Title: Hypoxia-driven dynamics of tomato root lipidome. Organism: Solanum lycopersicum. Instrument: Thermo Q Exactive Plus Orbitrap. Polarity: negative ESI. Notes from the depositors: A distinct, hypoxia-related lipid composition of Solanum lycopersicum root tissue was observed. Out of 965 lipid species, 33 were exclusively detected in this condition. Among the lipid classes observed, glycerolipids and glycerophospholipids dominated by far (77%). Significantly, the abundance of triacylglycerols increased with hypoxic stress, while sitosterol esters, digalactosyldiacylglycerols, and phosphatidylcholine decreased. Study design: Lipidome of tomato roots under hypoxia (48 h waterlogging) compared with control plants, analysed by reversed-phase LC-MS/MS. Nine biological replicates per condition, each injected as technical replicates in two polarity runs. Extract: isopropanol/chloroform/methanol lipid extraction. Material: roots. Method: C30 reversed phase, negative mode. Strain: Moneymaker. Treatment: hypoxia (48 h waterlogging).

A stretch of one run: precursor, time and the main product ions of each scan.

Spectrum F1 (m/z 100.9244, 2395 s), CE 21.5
m/z	abundance (%)
70.0674	4
70.0717	13
100.9245	100

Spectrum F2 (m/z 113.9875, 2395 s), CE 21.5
m/z	abundance (%)
68.9941	85
69.0155	11
69.9975	100
70.9531	61
97.9298	87
113.9875	16

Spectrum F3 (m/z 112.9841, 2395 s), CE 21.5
m/z	abundance (%)
68.9942	100
69.3748	5
112.9841	11

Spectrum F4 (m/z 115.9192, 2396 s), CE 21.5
m/z	abundance (%)
70.8655	2
99.9243	10
115.9193	100

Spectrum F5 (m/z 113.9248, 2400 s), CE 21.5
m/z	abundance (%)
53.0162	1
63.9713	1
68.9942	12
69.9977	10
97.9298	12
113.9248	100

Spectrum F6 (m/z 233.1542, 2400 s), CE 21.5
m/z	abundance (%)
52.8952	1
69.5013	2
70.4322	8
70.4366	6
73.2572	1
74.1873	2
76.8461	2
84.4341	2
141.5576	2
233.1542	100

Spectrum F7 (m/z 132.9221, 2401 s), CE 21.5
m/z	abundance (%)
71.0638	3
100.9321	7
115.9193	100
116.9196	5
132.9220	24

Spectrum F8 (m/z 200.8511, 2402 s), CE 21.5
m/z	abundance (%)
99.9242	100

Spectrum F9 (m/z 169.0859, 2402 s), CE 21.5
m/z	abundance (%)
50.9800	7
71.0487	6
125.0586	6
125.0958	100
167.1152	7
169.0860	31

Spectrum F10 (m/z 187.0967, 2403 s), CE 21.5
m/z	abundance (%)
90.0346	5
99.9243	6
113.9248	13
125.0958	42
143.8983	6
159.8929	11
187.0967	100

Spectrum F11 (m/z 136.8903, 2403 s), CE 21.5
m/z	abundance (%)
93.0330	4
93.0441	4
134.8790	4
136.8904	100

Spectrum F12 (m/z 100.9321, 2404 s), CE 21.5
m/z	abundance (%)
64.0483	1
100.9321	100

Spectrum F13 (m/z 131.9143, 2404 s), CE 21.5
m/z	abundance (%)
99.9243	9
100.9320	7
115.9193	100

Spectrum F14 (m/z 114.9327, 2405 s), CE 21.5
m/z	abundance (%)
68.9941	5
84.1004	2
97.9298	10
99.9242	71
114.9326	100

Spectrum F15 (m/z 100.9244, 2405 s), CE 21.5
m/z	abundance (%)
70.0700	17
100.9245	100

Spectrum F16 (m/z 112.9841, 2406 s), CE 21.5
m/z	abundance (%)
68.9942	100
112.9841	10

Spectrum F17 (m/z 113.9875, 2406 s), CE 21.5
m/z	abundance (%)
68.9941	100
69.9976	62
97.9298	73
113.9876	22

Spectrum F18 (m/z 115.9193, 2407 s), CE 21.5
m/z	abundance (%)
69.8710	1
69.8753	3
99.9243	11
115.9193	100

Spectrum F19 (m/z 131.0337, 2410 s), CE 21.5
m/z	abundance (%)
53.0364	5
87.0437	18
94.8880	6
99.9242	39
113.9248	100
131.0336	8

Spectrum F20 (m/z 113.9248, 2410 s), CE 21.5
m/z	abundance (%)
68.9942	14
69.9975	12
97.9297	11
113.9248	100

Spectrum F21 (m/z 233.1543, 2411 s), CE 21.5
m/z	abundance (%)
52.9931	2
63.3047	2
66.2610	2
69.3417	2
69.6281	30
71.6625	2
75.4179	2
83.0485	3
97.2657	3
102.3770	2
103.3133	2
233.1543	100

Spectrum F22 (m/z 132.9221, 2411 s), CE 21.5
m/z	abundance (%)
100.9321	7
115.9193	100
116.9194	5
132.9221	20

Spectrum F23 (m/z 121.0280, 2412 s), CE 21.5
m/z	abundance (%)
58.5635	6
68.8621	6
69.6294	13
69.6334	97
74.3595	6
76.3413	7
95.7468	7
121.0281	100

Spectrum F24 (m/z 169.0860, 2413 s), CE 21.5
m/z	abundance (%)
56.1906	7
71.0485	11
71.2362	8
71.2437	30
71.2471	20
79.1212	7
89.1961	8
100.5385	8
123.7142	7
125.0956	100
169.0860	34

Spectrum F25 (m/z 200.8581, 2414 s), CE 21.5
m/z	abundance (%)
99.9242	7
200.8583	100

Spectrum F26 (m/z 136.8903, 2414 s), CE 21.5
m/z	abundance (%)
63.0331	3
93.0330	6
93.0442	4
136.8904	100

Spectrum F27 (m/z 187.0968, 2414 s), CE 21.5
m/z	abundance (%)
113.9245	16
125.0957	54
126.0998	6
158.8925	9
159.8931	9
187.0965	100

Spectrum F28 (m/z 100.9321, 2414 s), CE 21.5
m/z	abundance (%)
83.9296	1
100.9321	100

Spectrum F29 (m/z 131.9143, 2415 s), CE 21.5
m/z	abundance (%)
70.4826	7
99.9244	10
100.9321	5
115.9193	100

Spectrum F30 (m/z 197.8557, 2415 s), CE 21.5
m/z	abundance (%)
53.4338	3
69.2999	3
69.4932	62
79.5433	3
97.2672	5
197.8556	100

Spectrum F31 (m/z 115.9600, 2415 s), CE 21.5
m/z	abundance (%)
71.2419	11
99.9242	100

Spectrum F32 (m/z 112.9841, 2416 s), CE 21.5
m/z	abundance (%)
68.9942	100
112.9840	11

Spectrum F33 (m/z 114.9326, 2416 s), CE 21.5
m/z	abundance (%)
55.9449	2
68.9940	4
71.0484	2
97.9297	5
99.9242	64
114.9326	100

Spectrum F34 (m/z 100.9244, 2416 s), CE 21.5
m/z	abundance (%)
70.0704	16
100.9245	100

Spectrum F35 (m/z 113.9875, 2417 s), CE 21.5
m/z	abundance (%)
68.9941	100
69.9268	9
69.9975	82
97.9299	76
100.0449	8
113.9880	15

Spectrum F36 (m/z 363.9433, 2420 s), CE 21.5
m/z	abundance (%)
56.0248	11
100.9320	44
115.9195	68
144.9223	100
219.2055	13

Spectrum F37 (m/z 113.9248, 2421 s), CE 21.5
m/z	abundance (%)
65.9825	1
68.9942	10
69.9975	9
97.9297	9
113.9248	100

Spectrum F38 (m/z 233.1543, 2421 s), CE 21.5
m/z	abundance (%)
50.4896	2
52.5578	2
66.7963	2
69.1465	2
70.2394	19
99.5110	2
120.7862	2
149.4050	2
167.0132	2
179.7535	2
233.1543	100

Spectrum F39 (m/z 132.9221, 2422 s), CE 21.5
m/z	abundance (%)
100.9321	6
115.9193	100
116.9194	6
132.9220	20

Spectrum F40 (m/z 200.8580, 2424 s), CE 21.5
m/z	abundance (%)
99.9242	7
200.8583	100

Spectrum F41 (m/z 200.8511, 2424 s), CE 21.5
m/z	abundance (%)
70.9365	10
99.9241	100

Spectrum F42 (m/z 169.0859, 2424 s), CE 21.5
m/z	abundance (%)
71.0485	13
125.0958	100
169.0856	32

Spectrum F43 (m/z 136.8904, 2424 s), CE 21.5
m/z	abundance (%)
60.8975	3
84.0916	2
87.9396	3
93.0331	4
93.0442	4
109.9818	2
120.8697	3
136.8903	100

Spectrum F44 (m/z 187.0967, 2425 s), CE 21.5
m/z	abundance (%)
78.8949	4
98.9379	6
113.9248	9
125.0958	49
142.9280	7
159.8932	7
187.0966	100

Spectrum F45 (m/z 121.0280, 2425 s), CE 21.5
m/z	abundance (%)
50.6630	6
59.1669	5
68.4811	6
70.8636	31
70.8678	11
121.0281	100

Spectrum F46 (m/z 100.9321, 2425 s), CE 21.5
m/z	abundance (%)
99.9242	36
100.9245	35
100.9321	100
101.0232	1

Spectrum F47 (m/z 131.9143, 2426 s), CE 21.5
m/z	abundance (%)
99.9242	8
100.9319	5
115.9192	100

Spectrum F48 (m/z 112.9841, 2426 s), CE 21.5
m/z	abundance (%)
68.9942	100
69.9584	4
112.9841	10

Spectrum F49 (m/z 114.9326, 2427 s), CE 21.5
m/z	abundance (%)
68.9941	5
97.9297	10
99.9242	67
114.9326	100

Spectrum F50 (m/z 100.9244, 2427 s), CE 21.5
m/z	abundance (%)
70.0690	15
83.9296	2
100.9245	100

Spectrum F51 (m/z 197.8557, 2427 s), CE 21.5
m/z	abundance (%)
52.8591	4
70.5722	27
87.5021	3
106.3239	4
120.8587	4
144.4976	3
153.6492	4
158.4687	4
197.8556	100

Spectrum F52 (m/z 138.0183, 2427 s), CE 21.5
m/z	abundance (%)
63.7884	7
69.4917	100
69.4959	29
97.2688	11
108.6252	7
138.0183	83

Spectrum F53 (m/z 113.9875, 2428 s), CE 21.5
m/z	abundance (%)
68.9942	100
69.9975	83
97.9298	97
113.9872	33

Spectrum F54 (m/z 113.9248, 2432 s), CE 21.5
m/z	abundance (%)
68.9942	11
69.9975	11
97.9299	13
113.9248	100

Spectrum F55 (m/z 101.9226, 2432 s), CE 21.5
m/z	abundance (%)
99.9242	100
101.9227	51

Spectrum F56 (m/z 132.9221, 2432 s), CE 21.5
m/z	abundance (%)
100.9322	8
115.9193	100
116.9193	4
132.9221	20

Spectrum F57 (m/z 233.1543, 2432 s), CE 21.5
m/z	abundance (%)
53.5591	2
55.0948	2
69.0526	2
71.2420	6
71.2462	5
78.4643	2
80.7333	2
87.7339	2
94.0326	2
149.6982	2
233.1542	100

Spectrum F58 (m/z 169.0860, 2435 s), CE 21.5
m/z	abundance (%)
76.9413	8
106.0137	9
125.0956	100
153.1059	9
169.0862	43

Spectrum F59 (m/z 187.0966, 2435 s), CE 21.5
m/z	abundance (%)
113.9249	16
115.1055	4
125.0955	51
142.9275	5
158.8915	8
159.8934	5
187.0965	100

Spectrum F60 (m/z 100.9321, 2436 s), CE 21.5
m/z	abundance (%)
69.6288	8
100.9321	100

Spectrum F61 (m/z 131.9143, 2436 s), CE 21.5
m/z	abundance (%)
70.4798	5
70.4842	5
99.9242	11
100.9321	7
115.9192	100

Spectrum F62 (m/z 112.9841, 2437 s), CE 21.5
m/z	abundance (%)
68.9942	100
112.9841	10

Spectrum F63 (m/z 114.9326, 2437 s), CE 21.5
m/z	abundance (%)
68.9941	5
69.9557	5
69.9597	16
97.9300	11
99.9242	69
114.9326	100
